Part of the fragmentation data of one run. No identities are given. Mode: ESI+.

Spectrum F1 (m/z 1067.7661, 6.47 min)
low abundance [0-10%]	291.314 315.204 422.931 447.451 460.287 504.104 541.363 556.361 596.688
less abundant [10-40%]	226.946 264.194 314.181 386.945 537.396 538.410 554.387
abundant [40-100%]	313.179 553.386

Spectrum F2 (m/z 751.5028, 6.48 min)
abundant [40-100%]	239.089 302.187 328.116 336.892 362.870 366.667 385.889 389.126 409.186 473.243 528.091 534.394 537.382 543.548 569.317 599.361 611.842 712.381

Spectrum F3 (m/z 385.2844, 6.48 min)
less abundant [10-40%]	112.050 113.011 142.978 161.117 175.117 184.095 196.080 198.958 215.149 219.002 257.122 279.902 292.869 309.197 313.253 335.286 341.246
abundant [40-100%]	385.288

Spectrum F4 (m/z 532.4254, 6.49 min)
less abundant [10-40%]	94.095 149.065 162.966 198.005 203.016 217.984 246.185 247.186 366.206 386.180 403.209 422.420
abundant [40-100%]	104.998 143.014 216.982 234.996 385.170 387.174

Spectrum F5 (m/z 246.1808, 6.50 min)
low abundance [0-10%]	95.057 106.063 174.128 188.147 201.112 212.915 212.947 214.122 221.105 232.161
less abundant [10-40%]	215.128 216.137 231.159
abundant [40-100%]	230.154 246.184

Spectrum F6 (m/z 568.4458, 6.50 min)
low abundance [0-10%]	124.117 151.111 307.947 370.359 394.364 395.374 568.452
less abundant [10-40%]	102.091 123.117 312.296 369.354
abundant [40-100%]	311.293 368.352

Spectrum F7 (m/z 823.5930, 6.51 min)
low abundance [0-10%]	267.814 311.223 314.102 329.957 377.893 577.343
less abundant [10-40%]	538.398 539.391
abundant [40-100%]	537.392

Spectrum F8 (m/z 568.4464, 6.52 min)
low abundance [0-10%]	95.090 103.094 124.122 128.104 253.902 328.328 328.337 355.221 370.362 394.367 395.362
less abundant [10-40%]	102.091 123.117 312.296 369.354 568.449
abundant [40-100%]	311.293 368.351

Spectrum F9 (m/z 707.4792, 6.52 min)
abundant [40-100%]	106.019 152.937 219.014 275.950 342.014 385.178 395.358 397.260 404.196 404.853 408.329 427.311 465.181 527.272 537.246 537.403 541.401 580.163

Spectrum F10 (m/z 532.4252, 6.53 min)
less abundant [10-40%]	105.001 109.105 115.020 133.034 144.021 144.964 235.997 245.171 253.002 254.013 274.177 385.002 385.180 386.171 406.172
abundant [40-100%]	143.014 216.989 234.994

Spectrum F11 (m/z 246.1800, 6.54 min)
less abundant [10-40%]	91.056 134.105 137.132 148.107 158.085 159.130 162.122 174.123 185.155 204.132 207.089 215.128 221.110 230.117 232.166
abundant [40-100%]	230.160 231.156 246.183

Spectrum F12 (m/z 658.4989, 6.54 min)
less abundant [10-40%]	146.961 162.974 173.126 179.178 201.929 231.984 385.168
abundant [40-100%]	133.081 162.935 216.984 219.951 265.163 273.959 347.703 368.346 551.315 625.331 635.400

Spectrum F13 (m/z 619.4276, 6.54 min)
less abundant [10-40%]	170.936 216.979 242.958 297.331 314.149 329.114 348.899 409.149 411.139 420.161 437.231 438.232 537.392 558.404 577.331 578.337 590.835
abundant [40-100%]	240.960

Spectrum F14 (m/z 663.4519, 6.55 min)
low abundance [0-10%]	111.003 121.065 178.946 219.019 247.283 309.205 380.213 439.198 441.230 455.865 492.778 495.282 521.852 607.394 608.395 623.411
less abundant [10-40%]	551.324
abundant [40-100%]	663.461

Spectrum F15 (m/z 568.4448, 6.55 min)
less abundant [10-40%]	74.014 86.096 102.090 123.116 153.006 189.100 263.209 298.310 311.035 312.300 313.314 354.385 369.395 370.366 520.325
abundant [40-100%]	311.295 368.352 369.351

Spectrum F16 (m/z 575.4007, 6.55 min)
abundant [40-100%]	139.146 168.933 182.997 187.064 189.155 235.211 240.961 242.953 261.314 325.281 331.173 386.222 394.217 396.023 409.137 450.281 469.130 491.511

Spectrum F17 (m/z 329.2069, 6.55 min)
abundant [40-100%]	62.085 92.911 118.974 126.952 145.095 148.939 157.018 164.927 164.958 172.932 179.026 191.057 196.102 221.898 235.007 268.098 284.097 311.115

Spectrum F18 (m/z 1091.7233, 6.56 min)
low abundance [0-10%]	221.018 309.030 410.152 502.676 537.380 577.065 579.398 581.337 583.345 618.372
less abundant [10-40%]	240.959 242.954 409.144 411.147 578.336 580.333
abundant [40-100%]	577.332 579.332

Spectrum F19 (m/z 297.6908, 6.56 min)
less abundant [10-40%]	146.947 202.118
abundant [40-100%]	83.039 102.992 110.975 136.052 144.966 146.809 163.110 194.081 197.043 198.970 199.059 216.984 234.996 242.086 252.999 295.196

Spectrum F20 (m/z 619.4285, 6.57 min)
low abundance [0-10%]	162.941 168.937 175.855 212.982 240.000 261.021 385.183 409.143 409.181 411.145 537.390 538.397 577.326 578.332 579.326
less abundant [10-40%]	240.959 242.951
abundant [40-100%]	619.436

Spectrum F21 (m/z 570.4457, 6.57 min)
less abundant [10-40%]	143.010 177.111 178.124 283.017 321.258 327.049 364.144 450.399 475.128 539.355 567.304 568.455
abundant [40-100%]	102.095 133.093 311.293 312.292 368.350 369.348

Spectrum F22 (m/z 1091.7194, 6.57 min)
low abundance [0-10%]	241.957 242.956 289.327 389.278 410.153 410.688 412.152 418.306 534.927 573.293 620.353
less abundant [10-40%]	409.144 411.147 578.335 580.336
abundant [40-100%]	240.956 577.335 579.335

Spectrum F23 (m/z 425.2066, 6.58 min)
less abundant [10-40%]	64.976 93.068 162.936 162.977 167.068 175.002 216.981 331.155 335.231 423.279
abundant [40-100%]	109.936 121.098 132.904 225.150 232.964 234.991 265.095 423.327

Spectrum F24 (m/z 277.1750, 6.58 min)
less abundant [10-40%]	54.921 110.968 126.948 132.076 149.097 158.094 165.046 174.859 179.103 216.980 230.093 234.123 235.001 236.091 244.100 248.144 252.990
abundant [40-100%]	149.024

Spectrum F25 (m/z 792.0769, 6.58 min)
less abundant [10-40%]	204.052 216.980 234.989 367.197 385.177 386.168 403.179 450.787 451.306 451.803 534.057 535.384 535.892 537.388 539.406
abundant [40-100%]	450.294 534.384 534.886

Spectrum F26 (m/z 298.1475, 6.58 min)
less abundant [10-40%]	108.046 117.072 136.054 144.964 146.995 148.958 154.069 170.055 199.060 213.077 213.098 215.085 221.077 225.034 234.995 241.842 282.138
abundant [40-100%]	242.092

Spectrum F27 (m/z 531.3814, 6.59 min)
low abundance [0-10%]	50.944 105.001 117.017 123.009 143.014 162.974 198.972 216.981 274.170 349.181 366.976 385.172 396.355 485.080 493.210 524.729 529.362
abundant [40-100%]	531.383

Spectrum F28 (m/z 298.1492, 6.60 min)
less abundant [10-40%]	73.939 105.986 126.951 136.052 137.053 144.965 194.780 198.131 198.975 200.071 213.816 216.984 225.105 234.990 241.121
abundant [40-100%]	199.062 242.090 298.152

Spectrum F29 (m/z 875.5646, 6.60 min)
low abundance [0-10%]	105.066 108.110 190.127 270.236 312.137 345.231 361.067 482.790 600.379 616.813 616.907
less abundant [10-40%]	133.060 189.126 362.182 538.396 539.397
abundant [40-100%]	361.176 537.391

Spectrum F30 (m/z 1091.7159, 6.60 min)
low abundance [0-10%]	193.779 242.955 388.204 390.465 409.970 412.150 534.140 537.397 576.782 1018.096
less abundant [10-40%]	240.960 410.143 411.143 578.338 580.339
abundant [40-100%]	409.147 577.334 579.331

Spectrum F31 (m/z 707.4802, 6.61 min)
abundant [40-100%]	113.939 187.020 307.098 312.176 333.186 355.739 388.897 434.291 446.071 450.288 537.404 538.385 661.444 667.410 678.320 702.533 704.428 705.522

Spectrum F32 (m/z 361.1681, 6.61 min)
low abundance [0-10%]	252.999
less abundant [10-40%]	134.063 149.065 157.847 179.005 268.325 346.241 348.133 357.663 359.201
abundant [40-100%]	133.067 159.069

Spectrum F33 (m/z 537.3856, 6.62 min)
low abundance [0-10%]	137.034 144.961 162.972 191.175 198.976 216.985 217.983 234.995 253.007 261.175 282.237 314.985 369.205 385.166 386.171 401.683 403.181
abundant [40-100%]	537.392

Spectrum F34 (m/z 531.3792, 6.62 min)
low abundance [0-10%]	93.049 107.000 117.084 133.031 143.016 159.019 162.977 183.083 216.985 229.197 234.994 403.186 451.354 456.494 511.041
less abundant [10-40%]	105.001 385.168
abundant [40-100%]	531.385

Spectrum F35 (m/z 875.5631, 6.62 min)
low abundance [0-10%]	186.014 210.133 224.959 352.372 363.176 365.224 423.046 464.138 507.277 537.314 539.306 873.639
less abundant [10-40%]	189.126 362.180 539.412
abundant [40-100%]	361.177 537.393 538.392

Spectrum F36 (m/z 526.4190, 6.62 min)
abundant [40-100%]	110.974 133.079 155.140 201.011 212.851 234.985 256.117 259.210 294.178 313.162 341.319 382.382 388.740 405.221 406.235 441.761 481.230 524.802

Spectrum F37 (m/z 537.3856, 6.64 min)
low abundance [0-10%]	144.963 198.974 216.984 218.980 234.993 241.090 268.104 304.884 348.924 369.201 370.201 385.170 403.186 404.176 417.001 498.800 534.276
abundant [40-100%]	537.393

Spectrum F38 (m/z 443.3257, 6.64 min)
abundant [40-100%]	126.967 134.938 148.061 206.965 216.984 218.957 231.090 234.996 261.128 261.249 262.141 326.880 377.857 385.165 387.157 389.832 401.735 426.422

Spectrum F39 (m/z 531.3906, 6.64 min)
less abundant [10-40%]	95.059 109.097 111.117 123.013 124.117 143.052 161.022 198.005 243.171 256.108 337.805 349.192 385.159 440.319
abundant [40-100%]	104.999 115.020 143.016 403.178

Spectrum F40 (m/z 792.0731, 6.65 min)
less abundant [10-40%]	118.876 216.985 263.790 275.127 316.131 366.195 366.792 385.173 403.187 451.295 535.888 536.383 536.872 731.375
abundant [40-100%]	450.284 534.382 534.885 535.385

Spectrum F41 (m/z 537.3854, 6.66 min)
low abundance [0-10%]	126.951 144.966 162.974 198.976 216.984 218.981 231.963 234.995 253.018 286.210 366.747 369.203 385.177 404.194 411.831 465.301 523.262
abundant [40-100%]	537.393

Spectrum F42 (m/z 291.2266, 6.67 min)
less abundant [10-40%]	89.063 109.066 117.067 123.007 134.096 137.092 143.016 145.027 158.969 161.095 161.140 162.134 199.849 200.105 201.886 203.896 249.183
abundant [40-100%]	179.107

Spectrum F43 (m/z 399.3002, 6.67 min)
low abundance [0-10%]	140.943 198.975 217.088 217.109 243.923 252.133 263.070 276.135 278.113 279.945 286.143 295.039 296.138 313.137 316.036 344.042 380.082
abundant [40-100%]	399.305

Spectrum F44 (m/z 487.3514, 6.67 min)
less abundant [10-40%]	123.119 179.101 205.143 270.125 279.186 305.155 307.231 329.213 343.842 362.116 363.306 387.224 405.181 417.696 456.184 466.117 485.099
abundant [40-100%]	487.357

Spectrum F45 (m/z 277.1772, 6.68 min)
less abundant [10-40%]	111.077 121.026 126.016 126.840 130.954 144.963 146.098 159.116 183.032 203.129 210.133 216.987 222.153 244.113 260.132 275.137
abundant [40-100%]	149.021

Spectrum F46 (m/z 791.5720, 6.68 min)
less abundant [10-40%]	145.063 216.986 234.996 283.108 362.142 385.175 387.175 399.321 403.199 404.185 450.791 538.402 563.174
abundant [40-100%]	450.299 534.384 534.880 535.394 537.394

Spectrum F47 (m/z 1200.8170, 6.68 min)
low abundance [0-10%]	95.001 255.246 294.134 359.873 366.237 416.904 475.016 537.153 554.385 572.060 573.446 685.306 1198.739
less abundant [10-40%]	538.393 539.392 685.436 686.439
abundant [40-100%]	537.392

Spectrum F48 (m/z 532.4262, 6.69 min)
less abundant [10-40%]	106.994 126.945 144.957 153.087 216.986 218.987 261.153 331.159 367.197 385.176 386.179 403.183 512.595 529.292
abundant [40-100%]	105.000 115.021 143.014 234.993

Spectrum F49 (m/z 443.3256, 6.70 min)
less abundant [10-40%]	121.096 132.082 133.093 149.126 157.023 161.097 198.967 212.108 216.133 246.154 306.032 333.132 345.180 349.170 355.203 386.186
abundant [40-100%]	234.995 443.330

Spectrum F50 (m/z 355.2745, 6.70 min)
less abundant [10-40%]	313.130
abundant [40-100%]	123.082 124.955 150.095 168.933 173.079 183.890 189.040 209.001 238.206 246.139 265.192 273.818 284.167 288.160

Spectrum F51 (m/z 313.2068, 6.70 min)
less abundant [10-40%]	112.977 182.997 214.227 254.188
abundant [40-100%]	90.932 111.979 128.980 139.922 161.021 175.035 185.955 201.012 213.104 219.016 221.009 231.054 259.861 270.109

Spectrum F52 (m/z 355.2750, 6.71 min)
low abundance [0-10%]	173.118
less abundant [10-40%]	260.105
abundant [40-100%]	99.062 117.067 128.992 200.145 233.156 281.192 323.099 326.165 340.338 353.408

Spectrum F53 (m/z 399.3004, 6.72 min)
abundant [40-100%]	97.990 132.084 135.077 161.130 162.129 219.179 224.118 224.142 237.151 260.115 283.228 296.131 299.215 301.273 310.305 345.276 382.811 397.355

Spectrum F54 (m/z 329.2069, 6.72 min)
abundant [40-100%]	58.002 116.930 128.992 140.993 162.940 164.929 167.039 171.129 175.945 182.944 183.947 194.103 231.001 234.955 284.099 284.130 285.099 327.267

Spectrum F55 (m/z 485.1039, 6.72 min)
less abundant [10-40%]	149.126 209.176 274.781 321.152 395.896 401.285 431.195 437.188 439.964
abundant [40-100%]	121.089 216.982 284.046 298.275 302.062 400.057 430.208 482.419 485.105

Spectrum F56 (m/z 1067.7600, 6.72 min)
less abundant [10-40%]	244.953 313.182 314.187 345.102 409.033 525.761 531.398 537.399 538.389 551.252 551.414 552.423 553.875 554.386 554.465 555.394
abundant [40-100%]	553.382 554.370

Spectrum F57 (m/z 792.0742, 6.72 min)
less abundant [10-40%]	249.123 366.197 366.706 367.693 403.179 450.798 451.778 537.404 659.380 731.376 732.410
abundant [40-100%]	216.986 234.993 385.167 450.292 534.379 534.888 538.399

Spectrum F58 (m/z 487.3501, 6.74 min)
abundant [40-100%]	90.012 133.102 144.958 159.080 211.839 236.826 255.214 259.233 265.202 269.138 287.164 335.188 345.313 377.258 392.230 442.737 485.256 485.410

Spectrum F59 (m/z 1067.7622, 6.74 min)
less abundant [10-40%]	105.997 122.841 161.029 314.193 316.192 335.159 345.280 473.157 520.494 537.392 538.395 539.296 551.224 552.408 554.382 555.364
abundant [40-100%]	313.182 553.382

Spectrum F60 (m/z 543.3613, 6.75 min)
abundant [40-100%]	68.040 137.139 156.176 161.011 162.942 216.984 217.981 235.001 245.009 254.962 310.211 331.128 333.172 380.307 430.274 509.199 512.122 540.390

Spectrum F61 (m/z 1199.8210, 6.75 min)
low abundance [0-10%]	123.122 318.948 336.884 445.774 493.755 503.837 522.653 531.405 537.455 609.437 685.324 686.439 687.110
less abundant [10-40%]	539.405 540.398 685.434
abundant [40-100%]	537.398 538.397

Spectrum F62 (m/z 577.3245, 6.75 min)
less abundant [10-40%]	97.104 148.068 168.936 169.000 170.931 182.933 186.950 196.948 204.016 222.944 242.954 254.112 519.377 575.381 575.453
abundant [40-100%]	240.958 411.145 575.471

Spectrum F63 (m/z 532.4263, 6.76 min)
less abundant [10-40%]	106.995 111.119 115.021 119.015 119.914 167.081 175.159 198.974 218.975 235.999 245.084 403.190
abundant [40-100%]	104.999 143.014 144.964 216.982 234.995 385.172

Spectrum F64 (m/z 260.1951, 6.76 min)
low abundance [0-10%]	57.922 100.910 101.092 148.071 174.130 192.010 195.969 228.136 237.844
less abundant [10-40%]	189.114 204.131 215.128 229.146 230.154 235.123 246.179
abundant [40-100%]	244.169 245.174

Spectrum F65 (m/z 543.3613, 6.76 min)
abundant [40-100%]	72.104 99.893 147.017 148.944 152.947 167.009 184.930 186.947 209.943 216.982 234.963 240.146 329.103 329.180 332.110 372.219 511.127 540.396

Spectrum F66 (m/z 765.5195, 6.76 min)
low abundance [0-10%]	142.161 163.086 175.114 205.117 234.952 240.877 240.959 241.063 251.125 350.093 387.110 395.219 453.315 599.366 724.433
less abundant [10-40%]	249.150 537.386
abundant [40-100%]	765.530

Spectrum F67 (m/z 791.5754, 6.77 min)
less abundant [10-40%]	198.002 216.978 234.997 366.691 385.171 404.200 451.290 535.390 537.394 538.409 563.195 662.382 731.408
abundant [40-100%]	366.201 450.288 450.794 534.386 534.879

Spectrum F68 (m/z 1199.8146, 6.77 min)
low abundance [0-10%]	310.109 325.055 352.888 466.668 519.087 527.839 535.388 539.208 540.382 540.411 541.397 683.303 685.432 687.426 689.264
less abundant [10-40%]	538.393 539.392
abundant [40-100%]	537.394

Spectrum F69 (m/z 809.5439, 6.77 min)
less abundant [10-40%]	156.951 184.884 226.958 231.090 233.080 291.155 297.242 298.172 299.149 346.224 347.209 416.928 504.154 538.399 540.392 543.381 763.380
abundant [40-100%]	537.389

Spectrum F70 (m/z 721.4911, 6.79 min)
abundant [40-100%]	197.929 211.138 214.912 222.108 240.149 336.866 365.243 436.181 465.344 478.209 593.557 599.346 606.879 650.307 668.348 713.731 719.499 719.693

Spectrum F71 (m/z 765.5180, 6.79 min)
low abundance [0-10%]	143.016 357.148 534.357 538.398 568.286 579.333 750.533
less abundant [10-40%]	121.043 133.083 179.143 249.151 250.170 253.005 366.694 412.146 534.858 537.388
abundant [40-100%]	765.528

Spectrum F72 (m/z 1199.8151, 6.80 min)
low abundance [0-10%]	288.907 323.109 329.112 369.202 453.968 521.561 534.421 537.301 541.396 608.390 685.410 686.440 716.285 1197.751
less abundant [10-40%]	538.393 539.408 685.445
abundant [40-100%]	537.392

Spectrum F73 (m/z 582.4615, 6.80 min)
low abundance [0-10%]	71.935 95.086 102.933 111.081 115.038 133.050 219.017 300.148 312.117 328.325 394.370 395.362
less abundant [10-40%]	102.090 123.116 312.297 369.351
abundant [40-100%]	311.294 368.351

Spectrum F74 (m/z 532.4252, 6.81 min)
less abundant [10-40%]	108.021 144.023 145.013 177.021 195.036 322.998 364.943 369.212 387.161 403.185 486.524 523.927
abundant [40-100%]	105.001 143.017 161.028 216.978 234.994 385.167

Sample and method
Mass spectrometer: maXis
Preparation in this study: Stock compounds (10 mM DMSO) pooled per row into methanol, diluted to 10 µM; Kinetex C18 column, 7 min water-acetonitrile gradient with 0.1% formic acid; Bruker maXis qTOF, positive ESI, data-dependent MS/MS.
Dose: 10 µM
Run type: standard
Extract: methanol
Project: NIH Pharmacologically Active Library
